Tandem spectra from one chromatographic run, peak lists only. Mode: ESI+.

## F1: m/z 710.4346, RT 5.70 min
  mass=133.0866 abundance=12.9
  mass=177.1115 abundance=8.7
  mass=221.1370 abundance=5.1
  mass=569.4207 abundance=12.7
  mass=613.4537 abundance=15.9
  mass=614.4615 abundance=4.2
  mass=630.4778 abundance=100.0
  mass=631.4818 abundance=33.0
  mass=632.4775 abundance=5.7
  mass=635.4335 abundance=16.0

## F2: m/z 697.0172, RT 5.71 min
  mass=206.9816 abundance=68.3
  mass=217.0024 abundance=81.4
  mass=282.9891 abundance=16.1
  mass=293.0114 abundance=17.3
  mass=296.9684 abundance=22.3
  mass=314.9799 abundance=82.0
  mass=359.1852 abundance=19.9
  mass=390.9862 abundance=43.7
  mass=466.9947 abundance=21.1
  mass=468.9917 abundance=11.9
  mass=543.0038 abundance=17.9
  mass=545.0006 abundance=14.4
  mass=614.4566 abundance=18.6
  mass=619.0115 abundance=38.7
  mass=621.0107 abundance=45.8
  mass=623.0064 abundance=22.8
  mass=695.0196 abundance=56.4
  mass=697.0150 abundance=100.0

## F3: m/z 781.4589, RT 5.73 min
  mass=133.0877 abundance=9.7
  mass=155.1813 abundance=8.0
  mass=177.1122 abundance=10.1
  mass=179.1161 abundance=5.3
  mass=243.2354 abundance=9.4
  mass=287.2558 abundance=4.7
  mass=373.2001 abundance=19.2
  mass=374.2027 abundance=7.8
  mass=429.9454 abundance=4.7
  mass=443.2022 abundance=18.7
  mass=444.2117 abundance=6.9
  mass=453.1610 abundance=16.8
  mass=693.9954 abundance=5.1
  mass=694.9934 abundance=8.7
  mass=701.5042 abundance=100.0
  mass=702.5081 abundance=23.8
  mass=779.3440 abundance=6.3
  mass=781.4543 abundance=6.9

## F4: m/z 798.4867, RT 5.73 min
  mass=133.0860 abundance=8.5
  mass=134.0852 abundance=6.3
  mass=177.1126 abundance=12.0
  mass=221.1326 abundance=5.9
  mass=255.2212 abundance=5.9
  mass=319.2836 abundance=26.9
  mass=320.2862 abundance=10.1
  mass=373.2026 abundance=13.5
  mass=399.2274 abundance=5.6
  mass=461.1439 abundance=6.3
  mass=463.1441 abundance=6.1
  mass=657.4812 abundance=10.0
  mass=701.5128 abundance=5.2
  mass=718.5283 abundance=100.0
  mass=719.5414 abundance=21.2
  mass=720.5431 abundance=20.3
  mass=721.3795 abundance=5.7
  mass=723.4925 abundance=15.3

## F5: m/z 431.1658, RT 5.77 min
  mass=113.9640 abundance=29.3
  mass=131.9766 abundance=28.2
  mass=211.9298 abundance=42.0
  mass=229.9398 abundance=74.0
  mass=240.1942 abundance=24.2
  mass=269.1566 abundance=55.1
  mass=287.1621 abundance=70.9
  mass=288.1705 abundance=23.7
  mass=305.1740 abundance=30.7
  mass=349.1163 abundance=20.1
  mass=385.1330 abundance=48.1
  mass=386.1410 abundance=20.3
  mass=403.1372 abundance=89.4
  mass=404.1495 abundance=40.0
  mass=408.1464 abundance=64.4
  mass=426.1610 abundance=100.0
  mass=427.1666 abundance=37.5
  mass=428.1563 abundance=20.8

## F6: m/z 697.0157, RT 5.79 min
  mass=109.0066 abundance=6.1
  mass=206.9808 abundance=5.8
  mass=217.0019 abundance=100.0
  mass=293.0105 abundance=25.6
  mass=295.0089 abundance=7.2
  mass=296.9666 abundance=7.9
  mass=304.8933 abundance=5.0
  mass=314.9763 abundance=11.2
  mass=369.0172 abundance=6.2
  mass=377.1367 abundance=4.7
  mass=390.9875 abundance=11.5
  mass=445.0298 abundance=8.6
  mass=447.0291 abundance=9.1
  mass=466.9973 abundance=7.9
  mass=543.0015 abundance=6.5
  mass=621.0133 abundance=10.9
  mass=695.0140 abundance=12.0
  mass=697.0220 abundance=23.5

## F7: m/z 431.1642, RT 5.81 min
  mass=113.9625 abundance=45.5
  mass=211.9306 abundance=36.4
  mass=229.9404 abundance=80.0
  mass=267.1638 abundance=15.6
  mass=269.1523 abundance=21.1
  mass=287.1654 abundance=100.0
  mass=305.1750 abundance=25.9
  mass=385.1312 abundance=28.4
  mass=387.1364 abundance=15.2
  mass=390.1338 abundance=15.6
  mass=402.1580 abundance=17.0
  mass=403.1410 abundance=65.5
  mass=404.1513 abundance=31.8
  mass=408.1490 abundance=49.5
  mass=409.1612 abundance=17.3
  mass=426.1518 abundance=26.5
  mass=426.1678 abundance=32.2
  mass=427.1659 abundance=36.6

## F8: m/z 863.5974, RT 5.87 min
  mass=93.0687 abundance=5.0
  mass=99.0828 abundance=5.1
  mass=114.1380 abundance=8.8
  mass=125.0962 abundance=7.2
  mass=139.0752 abundance=5.7
  mass=177.0872 abundance=5.0
  mass=296.2944 abundance=100.0
  mass=297.2998 abundance=17.2
  mass=298.3016 abundance=5.6
  mass=333.1964 abundance=5.6
  mass=399.3562 abundance=78.8
  mass=400.3585 abundance=29.6
  mass=401.3626 abundance=10.3
  mass=421.3497 abundance=15.1
  mass=607.0278 abundance=5.4
  mass=805.2850 abundance=5.4
  mass=861.4524 abundance=5.6
  mass=861.5190 abundance=6.3

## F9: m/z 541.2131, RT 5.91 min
  mass=205.0104 abundance=8.8
  mass=227.1978 abundance=4.5
  mass=249.0346 abundance=8.8
  mass=329.1724 abundance=10.0
  mass=373.2034 abundance=6.6
  mass=417.2331 abundance=4.5
  mass=459.2642 abundance=5.4
  mass=461.2587 abundance=100.0
  mass=462.2587 abundance=27.4
  mass=463.2467 abundance=5.1
  mass=541.2117 abundance=47.9

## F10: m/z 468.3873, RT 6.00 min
  mass=97.1010 abundance=13.7
  mass=238.9558 abundance=12.9
  mass=240.0558 abundance=11.5
  mass=242.8952 abundance=11.7
  mass=283.1711 abundance=28.6
  mass=297.2102 abundance=22.3
  mass=324.9634 abundance=11.9
  mass=327.1950 abundance=11.0
  mass=361.1775 abundance=29.7
  mass=377.2971 abundance=11.0
  mass=379.1835 abundance=34.2
  mass=428.9014 abundance=11.9
  mass=432.8834 abundance=17.2
  mass=451.3551 abundance=100.0
  mass=452.3766 abundance=14.3
  mass=465.2407 abundance=25.1
  mass=466.2424 abundance=29.4
  mass=468.3820 abundance=12.3

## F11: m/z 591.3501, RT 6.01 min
  mass=89.0592 abundance=11.8
  mass=133.0857 abundance=13.8
  mass=177.1086 abundance=6.5
  mass=213.2171 abundance=5.1
  mass=257.2458 abundance=9.1
  mass=301.2729 abundance=6.7
  mass=327.1993 abundance=10.2
  mass=451.3625 abundance=20.8
  mass=452.3701 abundance=11.2
  mass=495.3844 abundance=16.1
  mass=512.4149 abundance=100.0
  mass=513.4193 abundance=27.7

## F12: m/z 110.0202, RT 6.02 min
  mass=82.9345 abundance=100.0
  mass=102.9449 abundance=33.9

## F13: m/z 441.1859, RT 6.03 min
  mass=204.9624 abundance=9.7
  mass=222.9716 abundance=16.2
  mass=224.9743 abundance=5.4
  mass=230.9763 abundance=6.3
  mass=240.9796 abundance=14.3
  mass=359.1363 abundance=19.1
  mass=360.1435 abundance=8.6
  mass=375.1424 abundance=6.4
  mass=377.1448 abundance=100.0
  mass=378.1436 abundance=13.4
  mass=379.1310 abundance=5.4
  mass=393.1606 abundance=7.7
  mass=395.1566 abundance=56.0
  mass=396.1585 abundance=32.0
  mass=400.1600 abundance=23.5
  mass=413.1673 abundance=13.1
  mass=414.1782 abundance=5.6
  mass=418.1665 abundance=17.3

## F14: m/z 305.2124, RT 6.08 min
  mass=85.1042 abundance=23.4
  mass=91.0520 abundance=21.2
  mass=95.0846 abundance=100.0
  mass=97.0962 abundance=25.2
  mass=109.0967 abundance=35.6
  mass=123.1183 abundance=34.2
  mass=165.1600 abundance=33.3
  mass=180.1784 abundance=25.2
  mass=207.1084 abundance=26.1
  mass=212.2358 abundance=25.7
  mass=225.1111 abundance=25.7
  mass=235.1311 abundance=55.8
  mass=239.1279 abundance=41.9
  mass=253.1436 abundance=30.6
  mass=271.2323 abundance=24.8
  mass=286.8819 abundance=21.6
  mass=287.1557 abundance=22.1
  mass=298.9179 abundance=23.0

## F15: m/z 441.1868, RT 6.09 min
  mass=89.0618 abundance=8.2
  mass=194.9457 abundance=7.5
  mass=277.0155 abundance=9.2
  mass=285.0250 abundance=6.8
  mass=357.1234 abundance=7.4
  mass=359.1400 abundance=23.2
  mass=375.1268 abundance=23.4
  mass=377.1512 abundance=19.2
  mass=378.1465 abundance=6.9
  mass=395.1544 abundance=100.0
  mass=396.1599 abundance=15.1
  mass=397.1601 abundance=12.0
  mass=413.1645 abundance=88.8
  mass=414.1668 abundance=20.6
  mass=418.1713 abundance=37.0
  mass=419.1780 abundance=10.4
  mass=436.1857 abundance=23.2
  mass=437.1891 abundance=7.3

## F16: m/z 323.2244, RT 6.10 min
  mass=123.1105 abundance=78.0
  mass=132.0847 abundance=70.7
  mass=147.1194 abundance=93.9
  mass=153.1254 abundance=65.8
  mass=177.1613 abundance=53.6
  mass=179.1818 abundance=78.0
  mass=181.1006 abundance=41.5
  mass=193.0648 abundance=43.9
  mass=214.9363 abundance=64.6
  mass=227.2852 abundance=22.0
  mass=253.1386 abundance=76.8
  mass=262.0282 abundance=70.7
  mass=277.2435 abundance=42.7
  mass=291.1913 abundance=56.1
  mass=303.2367 abundance=48.8
  mass=306.2083 abundance=65.8
  mass=307.1913 abundance=53.6
  mass=321.2393 abundance=100.0

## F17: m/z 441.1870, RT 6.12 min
  mass=163.0756 abundance=8.6
  mass=316.0695 abundance=7.9
  mass=319.0719 abundance=7.9
  mass=327.0645 abundance=8.7
  mass=359.1277 abundance=13.2
  mass=360.1346 abundance=9.2
  mass=375.1270 abundance=20.0
  mass=376.1344 abundance=8.0
  mass=377.1419 abundance=32.6
  mass=395.1553 abundance=98.7
  mass=396.1557 abundance=19.9
  mass=400.1622 abundance=12.5
  mass=413.1652 abundance=100.0
  mass=414.1638 abundance=11.8
  mass=415.1602 abundance=8.2
  mass=418.1671 abundance=38.7
  mass=436.1822 abundance=38.3
  mass=441.1935 abundance=7.1

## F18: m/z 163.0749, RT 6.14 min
  mass=105.0341 abundance=31.0
  mass=163.0743 abundance=100.0

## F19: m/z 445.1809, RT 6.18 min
  mass=113.9647 abundance=95.1
  mass=131.9724 abundance=37.6
  mass=156.9960 abundance=22.8
  mass=161.1414 abundance=22.3
  mass=193.9255 abundance=35.3
  mass=211.9315 abundance=83.0
  mass=229.9394 abundance=90.5
  mass=271.2117 abundance=23.4
  mass=271.2460 abundance=21.4
  mass=284.8737 abundance=25.7
  mass=299.1682 abundance=24.6
  mass=301.1784 abundance=100.0
  mass=319.1906 abundance=30.9
  mass=381.1463 abundance=24.0
  mass=417.1584 abundance=50.9
  mass=422.1600 abundance=70.2
  mass=423.1635 abundance=29.2
  mass=440.1740 abundance=59.5

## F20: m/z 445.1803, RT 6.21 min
  mass=113.9630 abundance=89.3
  mass=133.9849 abundance=18.6
  mass=211.9314 abundance=30.8
  mass=229.9419 abundance=82.7
  mass=301.1787 abundance=96.8
  mass=381.1378 abundance=19.0
  mass=381.8294 abundance=24.6
  mass=382.2265 abundance=18.8
  mass=399.1461 abundance=39.5
  mass=400.1419 abundance=27.6
  mass=401.1419 abundance=21.6
  mass=404.1509 abundance=19.9
  mass=417.1572 abundance=100.0
  mass=418.1629 abundance=52.8
  mass=420.1649 abundance=19.7
  mass=422.1638 abundance=96.4
  mass=424.1522 abundance=20.7
  mass=440.1797 abundance=73.9

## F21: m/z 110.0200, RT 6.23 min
  mass=77.9971 abundance=75.5
  mass=87.0024 abundance=100.0
  mass=90.0065 abundance=76.7
  mass=99.0162 abundance=16.7
  mass=108.0150 abundance=65.6

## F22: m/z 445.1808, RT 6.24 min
  mass=113.9614 abundance=32.6
  mass=131.9740 abundance=18.3
  mass=177.0373 abundance=14.9
  mass=177.1084 abundance=20.1
  mass=211.9317 abundance=26.8
  mass=227.1954 abundance=23.5
  mass=229.9411 abundance=35.3
  mass=283.1740 abundance=17.7
  mass=284.1767 abundance=15.5
  mass=301.1805 abundance=64.7
  mass=302.1887 abundance=15.0
  mass=379.1388 abundance=14.6
  mass=381.1420 abundance=18.6
  mass=399.1509 abundance=38.7
  mass=417.1592 abundance=100.0
  mass=418.1709 abundance=21.9
  mass=422.1664 abundance=54.9
  mass=440.1766 abundance=60.5

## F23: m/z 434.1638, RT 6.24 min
  mass=177.1095 abundance=10.9
  mass=193.0644 abundance=8.5
  mass=213.0314 abundance=9.8
  mass=227.2002 abundance=18.9
  mass=228.2005 abundance=16.8
  mass=263.1059 abundance=9.0
  mass=287.1625 abundance=11.5
  mass=311.1569 abundance=9.3
  mass=331.1905 abundance=100.0
  mass=332.1856 abundance=14.6
  mass=334.1952 abundance=9.5
  mass=349.1993 abundance=25.1
  mass=372.2181 abundance=9.4
  mass=373.2166 abundance=8.4
  mass=411.1505 abundance=47.2
  mass=429.1614 abundance=18.6
  mass=430.1530 abundance=9.3
  mass=434.1612 abundance=11.7

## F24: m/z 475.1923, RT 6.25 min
  mass=133.0907 abundance=7.6
  mass=165.0388 abundance=7.3
  mass=177.1120 abundance=4.5
  mass=227.1994 abundance=40.9
  mass=313.1815 abundance=8.3
  mass=331.1932 abundance=100.0
  mass=332.1948 abundance=12.4
  mass=372.2193 abundance=15.3
  mass=377.3236 abundance=7.3
  mass=411.1490 abundance=44.4
  mass=412.1504 abundance=9.4
  mass=429.1591 abundance=20.4
  mass=430.1648 abundance=5.3
  mass=431.1638 abundance=4.5
  mass=434.1628 abundance=13.2
  mass=435.1706 abundance=4.8
  mass=452.1736 abundance=10.5
  mass=473.3448 abundance=5.0

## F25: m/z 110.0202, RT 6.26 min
  mass=99.9493 abundance=43.6
  mass=100.1058 abundance=24.2
  mass=110.0185 abundance=100.0

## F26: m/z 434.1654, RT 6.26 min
  mass=227.2010 abundance=44.3
  mass=228.2093 abundance=15.0
  mass=229.2042 abundance=6.3
  mass=233.0981 abundance=6.8
  mass=287.1684 abundance=7.9
  mass=311.1646 abundance=7.2
  mass=313.1892 abundance=10.5
  mass=329.1989 abundance=11.5
  mass=331.1909 abundance=100.0
  mass=332.1948 abundance=20.5
  mass=349.1971 abundance=7.0
  mass=372.2202 abundance=9.8
  mass=373.2238 abundance=6.7
  mass=411.1484 abundance=23.8
  mass=429.1689 abundance=10.1
  mass=430.1632 abundance=11.0
  mass=431.7626 abundance=12.0
  mass=434.1607 abundance=6.4

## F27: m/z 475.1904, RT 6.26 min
  mass=227.1996 abundance=16.6
  mass=228.2025 abundance=5.6
  mass=311.1735 abundance=12.2
  mass=313.1819 abundance=8.8
  mass=329.1993 abundance=6.3
  mass=331.1918 abundance=100.0
  mass=332.1969 abundance=24.3
  mass=349.1989 abundance=6.7
  mass=372.2228 abundance=8.5
  mass=373.2224 abundance=5.0
  mass=377.3278 abundance=5.6
  mass=411.1474 abundance=37.2
  mass=429.1629 abundance=19.6
  mass=434.1663 abundance=25.9
  mass=435.1632 abundance=7.3
  mass=452.1782 abundance=9.9
  mass=453.1667 abundance=6.7
  mass=473.3362 abundance=11.9

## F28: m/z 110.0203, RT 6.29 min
  mass=81.9363 abundance=34.1
  mass=87.0037 abundance=100.0
  mass=99.0105 abundance=38.6

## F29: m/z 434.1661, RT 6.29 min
  mass=169.0285 abundance=5.1
  mass=201.1429 abundance=4.3
  mass=213.0532 abundance=4.7
  mass=227.1996 abundance=9.2
  mass=235.0814 abundance=4.3
  mass=235.1147 abundance=4.9
  mass=236.1224 abundance=6.3
  mass=286.1547 abundance=4.0
  mass=313.1906 abundance=12.2
  mass=329.1961 abundance=4.7
  mass=330.1947 abundance=5.3
  mass=331.1931 abundance=100.0
  mass=332.1937 abundance=14.8
  mass=372.2227 abundance=13.9
  mass=373.2203 abundance=6.5
  mass=411.1477 abundance=20.9
  mass=429.1614 abundance=29.4
  mass=434.1657 abundance=5.2

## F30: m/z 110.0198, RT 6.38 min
  mass=79.9417 abundance=27.7
  mass=81.9325 abundance=40.4
  mass=87.0031 abundance=100.0
  mass=90.9486 abundance=84.4
  mass=94.0632 abundance=49.6
  mass=99.0110 abundance=93.6
  mass=99.9493 abundance=90.1
  mass=108.1267 abundance=21.3

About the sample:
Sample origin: Homo sapiens
Instrument: maXis
Preparation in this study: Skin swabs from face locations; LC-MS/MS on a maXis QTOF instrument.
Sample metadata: time: day 14, 88 hours after use; treatment: Colgate facial cleanser; material: facial skin swab
Dataset: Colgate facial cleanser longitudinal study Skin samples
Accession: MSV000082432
